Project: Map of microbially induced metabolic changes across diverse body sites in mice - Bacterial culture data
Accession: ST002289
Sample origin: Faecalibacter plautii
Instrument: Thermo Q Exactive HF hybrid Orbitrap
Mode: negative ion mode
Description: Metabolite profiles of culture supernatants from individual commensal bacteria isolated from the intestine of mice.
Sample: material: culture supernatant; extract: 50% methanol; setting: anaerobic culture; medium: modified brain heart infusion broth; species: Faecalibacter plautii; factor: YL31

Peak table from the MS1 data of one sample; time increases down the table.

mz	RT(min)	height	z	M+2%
104.929	5.21	1.7e4	-	-
371.088	5.21	1.6e4	-	-
362.995	5.21	1.4e4	-	-
388.117	5.21	1.3e4	-	-
117.019	5.21	1.3e4	-	-
271.129	5.21	1.2e4	-	-
410.098	5.21	1.1e4	-	-
318.057	5.21	1.1e4	-	-
103.040	5.21	1.1e4	-	-
119.976	5.22	7.6e4	-	-
367.104	5.22	5.9e4	1	-
249.807	5.22	5.4e4	-	-
142.050	5.22	5.2e4	-	-
136.861	5.22	3.8e4	-	-
306.967	5.22	3.4e4	-	-
95.013	5.22	3.3e4	-	-
284.124	5.22	3.0e4	-	-
207.050	5.22	2.0e4	-	-
136.991	5.22	1.9e4	-	-
138.859	5.22	1.8e4	-	-
366.072	5.22	1.4e4	-	-
272.124	5.22	1.3e4	-	-
353.997	5.22	1.2e4	-	-
485.259	5.22	1.2e4	-	-
258.006	5.22	1.1e4	-	-
97.029	5.22	1.0e4	-	-
157.061	5.23	4.2e4	-	-
89.040	5.23	3.8e4	-	-
102.933	5.23	3.4e4	-	-
165.040	5.23	2.4e4	-	-
293.048	5.23	2.4e4	-	-
483.244	5.23	2.2e4	1	-
133.991	5.23	2.0e4	-	-
189.040	5.23	1.7e4	-	-
337.124	5.23	1.7e4	-	-
366.107	5.23	1.3e4	-	-
280.980	5.23	1.2e4	-	-
214.071	5.23	1.2e4	-	-
99.008	5.23	1.2e4	-	-
323.977	5.23	1.1e4	-	-
285.144	5.23	1.1e4	-	-
241.001	5.23	1.0e4	-	-
240.050	5.24	2.5e4	-	-
297.078	5.24	1.5e4	-	-
262.038	5.25	1.9e4	-	-
179.011	5.25	1.7e4	-	-
239.996	5.25	1.1e4	-	-
455.249	5.26	2.2e4	-	-
422.140	5.26	1.8e4	-	-
378.142	5.26	1.1e4	-	-
146.959	5.26	1.0e4	-	-
342.165	5.27	1.1e5	1	-
575.200	5.27	1.2e4	-	-
299.062	5.27	1.2e4	-	-
231.097	5.28	1.0e5	1	-
334.116	5.28	1.2e4	-	-
222.043	5.29	7.8e4	-	-
310.064	5.29	3.3e4	-	-
272.933	5.29	2.1e4	-	-
197.807	5.29	1.7e4	-	-
240.995	5.29	1.3e4	-	-
92.928	5.29	1.1e4	-	-
262.977	5.29	1.1e4	-	-
445.207	5.29	1.1e4	-	-
162.838	5.31	4.5e4	-	-
383.192	5.31	2.1e4	-	-
278.069	5.31	1.7e4	-	-
369.119	5.32	2.3e4	-	-
283.077	5.32	1.7e4	-	-
427.218	5.32	1.1e4	-	-
256.058	5.33	3.9e4	-	-
89.008	5.33	2.7e4	-	-
207.050	5.33	2.6e4	-	-
441.233	5.34	9.5e4	1	-
346.139	5.34	8.7e4	1	-
244.066	5.34	5.4e4	-	-
160.841	5.34	4.7e4	-	-
282.996	5.34	3.1e4	-	-
390.165	5.34	2.9e4	-	-
226.035	5.34	2.5e4	-	-
185.949	5.34	2.2e4	-	-
220.082	5.34	1.5e4	-	-
263.102	5.34	1.4e4	-	-
218.066	5.35	8.5e4	1	-
310.113	5.35	7.2e4	1	-
163.060	5.35	6.2e4	-	-
404.181	5.35	4.6e4	1	-
254.066	5.35	4.0e4	-	-
371.135	5.35	3.6e4	-	-
164.057	5.35	2.3e4	-	-
356.254	5.35	1.5e4	-	-
305.098	5.35	1.4e4	-	-
284.991	5.35	1.3e4	-	-
192.944	5.36	1.7e4	-	-
240.054	5.37	1.6e4	-	-
179.879	5.37	1.1e4	-	-
438.165	5.39	5.1e4	1	-
625.300	5.39	4.9e4	1	-
469.228	5.39	3.8e4	1	-
182.873	5.39	2.6e4	-	-
157.013	5.39	2.3e4	-	-
279.088	5.39	2.1e4	-	-
185.949	5.39	1.9e4	-	-
181.117	5.39	1.7e4	-	-
135.026	5.39	1.2e4	-	-
295.063	5.39	1.0e4	-	-
273.108	5.40	9.8e4	1	-
148.918	5.40	7.1e4	-	-
89.008	5.40	2.4e4	-	-
92.929	5.40	2.4e4	-	-
415.164	5.40	1.8e4	-	-
296.099	5.41	8.3e4	1	-
196.072	5.41	5.4e4	-	-
217.082	5.41	2.0e4	-	-
282.069	5.41	1.5e4	-	-
372.155	5.41	1.3e4	-	-
250.059	5.41	1.3e4	-	-
111.008	5.43	8.0e4	-	-
178.814	5.43	3.8e4	-	-
291.097	5.43	3.0e4	-	-
463.179	5.43	2.6e4	-	-
496.191	5.43	2.5e4	-	-
414.161	5.43	2.5e4	-	-
356.145	5.43	2.0e4	-	-
260.087	5.43	1.3e4	-	-
396.189	5.43	1.2e4	-	-
172.988	5.43	1.1e4	-	-
262.067	5.44	1.0e5	1	-
514.192	5.44	9.4e4	1	-
421.132	5.44	8.8e4	-	-
484.177	5.44	7.7e4	1	10
300.996	5.44	6.5e4	1	33
382.100	5.44	6.1e4	1	-
298.996	5.44	5.8e4	1	-
257.030	5.44	5.2e4	-	-
345.001	5.44	4.9e4	-	-
283.032	5.44	4.8e4	-	-
171.040	5.44	4.5e4	-	-
221.053	5.44	3.9e4	-	-
228.798	5.44	3.6e4	-	-
326.983	5.44	3.1e4	-	-
306.069	5.44	3.1e4	-	-
401.129	5.44	2.8e4	-	-
595.271	5.44	2.8e4	-	-
494.176	5.44	2.4e4	-	-
350.090	5.44	2.3e4	-	-
195.810	5.44	2.3e4	-	-
498.218	5.44	2.1e4	-	-
293.994	5.44	1.9e4	-	-
328.113	5.44	1.8e4	-	-
259.027	5.44	1.6e4	-	-
361.909	5.44	1.6e4	-	-
359.912	5.44	1.6e4	-	-
289.103	5.44	1.4e4	-	-
536.174	5.44	1.2e4	-	-
273.001	5.44	1.2e4	-	-
599.219	5.44	1.1e4	-	-
475.218	5.44	1.1e4	-	-
334.116	5.44	1.1e4	-	-
361.135	5.44	1.0e4	-	-
322.978	5.44	1.0e4	-	-
339.999	5.44	1.0e4	-	-
200.069	5.45	6.6e4	-	-
311.085	5.45	4.9e4	-	-
345.092	5.45	4.7e4	-	-
335.046	5.45	2.9e4	-	-
197.807	5.45	2.6e4	-	-
269.038	5.45	2.4e4	-	-
161.056	5.45	2.4e4	-	-
203.818	5.45	2.3e4	-	-
118.050	5.45	2.2e4	-	-
560.234	5.45	2.0e4	-	-
199.804	5.45	1.2e4	-	-
455.070	5.45	1.1e4	-	-
629.265	5.47	1.5e4	-	-
255.821	5.47	1.0e4	-	-
268.752	5.48	1.0e5	-	-
330.111	5.48	7.9e4	1	16
220.766	5.48	7.4e4	-	-
180.813	5.48	5.6e4	-	-
180.812	5.48	5.4e4	-	-
182.810	5.48	1.8e4	-	-
344.145	5.48	1.7e4	-	-
300.979	5.48	1.2e4	-	-
356.127	5.49	8.9e4	1	-
203.819	5.49	8.8e4	-	-
274.056	5.49	8.8e4	1	-
305.080	5.49	5.9e4	-	-
260.997	5.49	5.5e4	-	-
262.995	5.49	5.2e4	-	-
328.150	5.49	4.7e4	1	-
272.748	5.49	4.3e4	-	-
260.979	5.49	2.6e4	-	-
226.760	5.49	2.6e4	-	-
258.981	5.49	2.2e4	-	-
443.140	5.49	1.3e4	-	-
171.029	5.49	1.2e4	-	-
148.904	5.49	1.2e4	-	-
208.028	5.50	2.1e4	-	-
204.790	5.50	1.6e4	-	-
287.123	5.51	4.4e4	-	-
265.043	5.51	4.4e4	-	-
369.176	5.51	2.1e4	-	-
290.102	5.51	1.4e4	-	-
505.165	5.51	1.2e4	-	-
160.841	5.53	5.8e4	-	-
341.063	5.53	2.7e4	-	-
277.154	5.53	2.2e4	-	-
185.844	5.53	1.7e4	-	-
180.113	5.53	1.6e4	-	-
164.835	5.53	1.4e4	-	-
395.118	5.53	1.1e4	-	-
162.838	5.54	5.5e4	-	-
139.984	5.54	5.0e4	-	-
225.087	5.54	3.2e4	-	-
183.847	5.54	2.5e4	-	-
260.022	5.54	2.3e4	-	-
185.949	5.54	1.7e4	-	-
419.079	5.54	1.6e4	-	-
368.082	5.54	1.2e4	-	-
342.238	5.55	3.1e4	1	-
390.102	5.55	2.4e4	-	-
89.040	5.55	2.0e4	-	-
184.108	5.55	1.9e4	-	-
90.933	5.56	7.0e4	-	-
174.040	5.56	5.5e4	-	-
311.157	5.56	3.9e4	-	-
324.080	5.56	2.4e4	-	-
270.145	5.56	1.8e4	-	-
385.150	5.56	1.6e4	-	-
566.281	5.56	1.3e4	-	-
328.186	5.56	1.2e4	-	-
503.213	5.57	2.7e4	-	-
526.232	5.57	2.1e4	-	-
388.171	5.57	1.7e4	-	-
209.066	5.57	1.6e4	-	-
196.072	5.59	8.1e4	1	-
282.069	5.59	3.2e4	-	-
92.929	5.59	2.8e4	-	-
250.059	5.59	2.4e4	-	-
89.008	5.59	1.9e4	-	-
260.087	5.59	1.5e4	-	-
304.114	5.59	1.4e4	-	-
194.996	5.59	1.4e4	-	-
299.098	5.59	1.2e4	-	-
125.035	5.59	1.1e4	-	-
270.108	5.60	1.1e4	-	-
375.139	5.61	1.3e4	-	-
288.119	5.61	1.1e4	-	-
392.142	5.62	4.8e4	-	-
128.932	5.64	1.0e5	-	-
309.014	5.64	4.2e4	-	-
259.092	5.64	4.1e4	1	-
311.011	5.64	2.7e4	-	-
322.072	5.64	1.9e4	-	-
82.946	5.64	1.5e4	-	-
130.929	5.64	1.4e4	-	-
453.197	5.64	1.2e4	-	-
140.985	5.65	2.4e4	-	-
112.040	5.65	1.9e4	-	-
136.894	5.65	1.7e4	-	-
89.009	5.65	1.3e4	-	-
156.877	5.65	1.1e4	-	-
190.017	5.66	9.8e4	1	5
342.165	5.66	9.6e4	1	-
157.870	5.66	4.0e4	1	44
291.097	5.66	3.8e4	1	-
263.139	5.67	4.2e4	-	-
227.049	5.67	3.3e4	-	-
368.192	5.67	2.5e4	1	-
414.198	5.67	1.8e4	-	-
372.095	5.67	1.7e4	-	-
404.169	5.67	1.6e4	-	-
181.026	5.67	1.1e4	-	-
425.202	5.69	5.2e4	1	-
376.150	5.69	3.2e4	-	-
188.056	5.69	3.0e4	-	-
453.208	5.69	1.6e4	-	-
244.066	5.70	2.5e4	-	-
263.102	5.70	2.2e4	-	-
230.012	5.70	1.1e4	-	-
216.050	5.70	1.0e4	-	-
320.074	5.71	4.8e4	1	-
308.983	5.71	4.1e4	-	-
282.996	5.71	2.7e4	-	-
425.239	5.71	2.4e4	1	-
257.113	5.71	2.2e4	-	-
295.063	5.71	1.4e4	-	-
110.035	5.71	1.2e4	-	-
332.124	5.72	8.2e4	1	-
331.103	5.72	4.9e4	-	-
182.873	5.72	3.3e4	-	-
284.098	5.72	3.2e4	-	-
280.995	5.72	3.2e4	-	-
240.054	5.72	2.5e4	-	-
262.910	5.72	1.4e4	-	-
241.043	5.72	1.2e4	-	-
146.982	5.74	2.4e4	-	-
159.866	5.74	1.5e4	-	-
179.879	5.74	1.1e4	-	-
156.077	5.74	1.0e4	-	-
112.051	5.76	2.6e4	-	-
272.106	5.76	2.3e4	-	-
204.050	5.76	2.1e4	-	-
152.057	5.76	1.5e4	-	-
432.028	5.76	1.4e4	-	-
159.040	5.76	1.1e4	-	-
166.054	5.77	5.9e4	1	-
260.915	5.77	3.1e4	-	-
310.113	5.77	2.0e4	-	-
388.062	5.77	1.1e4	-	-
157.025	5.77	1.0e4	-	-
305.098	5.78	4.3e4	1	-
328.223	5.78	3.0e4	1	-
254.012	5.78	1.1e4	-	-
220.082	5.78	1.1e4	-	-
427.218	5.80	3.2e4	-	-
514.260	5.80	2.1e4	-	-
362.134	5.80	2.1e4	-	-
256.058	5.80	2.0e4	-	-
311.139	5.80	1.2e4	-	-
249.134	5.81	9.8e4	1	6
314.171	5.81	8.3e4	1	-
459.317	5.81	7.0e4	1	-
409.217	5.81	5.6e4	1	-
329.079	5.81	3.4e4	-	-
265.131	5.81	2.9e4	-	-
365.129	5.81	2.8e4	-	-
261.108	5.81	2.5e4	-	-
287.113	5.81	2.5e4	-	-
331.079	5.81	2.4e4	-	-
230.152	5.81	1.9e4	-	-
313.116	5.81	1.8e4	-	-
336.153	5.81	1.8e4	-	-
341.168	5.81	1.6e4	-	-
450.244	5.81	1.6e4	-	-
295.140	5.81	1.5e4	-	-
344.057	5.81	1.2e4	-	-
273.108	5.81	1.2e4	-	-
515.236	5.81	1.1e4	-	-
327.138	5.81	1.0e4	-	-
162.067	5.82	2.3e4	-	-
468.244	5.82	1.5e4	-	-
162.838	5.82	1.4e4	-	-
269.149	5.82	1.2e4	-	-
327.074	5.82	1.2e4	-	-
426.234	5.82	1.2e4	-	-
378.163	5.82	1.1e4	-	-
198.076	5.82	1.1e4	-	-
359.084	5.83	6.6e4	1	-
425.239	5.83	6.3e4	1	-
438.111	5.83	3.8e4	1	-
369.176	5.83	2.9e4	1	-
160.841	5.83	1.4e4	-	-
260.040	5.83	1.4e4	-	-
158.045	5.83	1.3e4	-	-
136.862	5.85	7.5e4	-	-
498.201	5.85	6.8e4	1	-
217.082	5.85	4.8e4	-	-
376.150	5.85	2.6e4	-	-
189.051	5.86	4.2e4	-	-
392.142	5.86	2.4e4	-	-
316.096	5.86	2.3e4	-	-
404.144	5.86	2.0e4	-	-
438.147	5.86	1.3e4	-	-
137.986	5.86	1.1e4	-	-
396.137	5.87	2.8e4	1	-
146.045	5.87	1.8e4	-	-
187.072	5.88	3.0e4	-	-
350.132	5.88	2.3e4	-	-
364.127	5.88	1.4e4	-	-
257.113	5.90	8.8e4	1	-
261.127	5.90	5.9e4	1	-
316.165	5.90	2.1e4	-	-
360.122	5.90	1.3e4	-	-
189.931	5.91	3.2e4	-	-
403.161	5.91	1.9e4	-	-
429.161	5.91	1.0e4	-	-
356.145	5.92	9.5e4	-	-
374.207	5.92	3.0e4	1	-
145.941	5.92	2.0e4	-	-
94.995	5.92	1.4e4	-	-
378.127	5.92	1.3e4	-	-
185.949	5.93	2.9e4	1	-
692.396	5.93	1.2e4	-	-
136.861	5.95	2.0e4	-	-
634.268	5.95	1.6e4	-	-
178.920	5.95	1.4e4	-	-
439.218	5.96	2.2e4	1	-
215.066	5.96	2.2e4	-	-
240.910	5.96	2.1e4	-	-
256.935	5.96	1.8e4	-	-
550.359	5.96	1.6e4	-	-
498.015	5.96	1.3e4	-	-
324.923	5.96	1.0e4	-	-
138.906	5.96	1.0e4	-	-
295.140	5.97	9.0e4	1	-
277.154	5.97	7.9e4	1	-
334.151	5.97	4.4e4	1	-
430.028	5.97	3.4e4	1	-
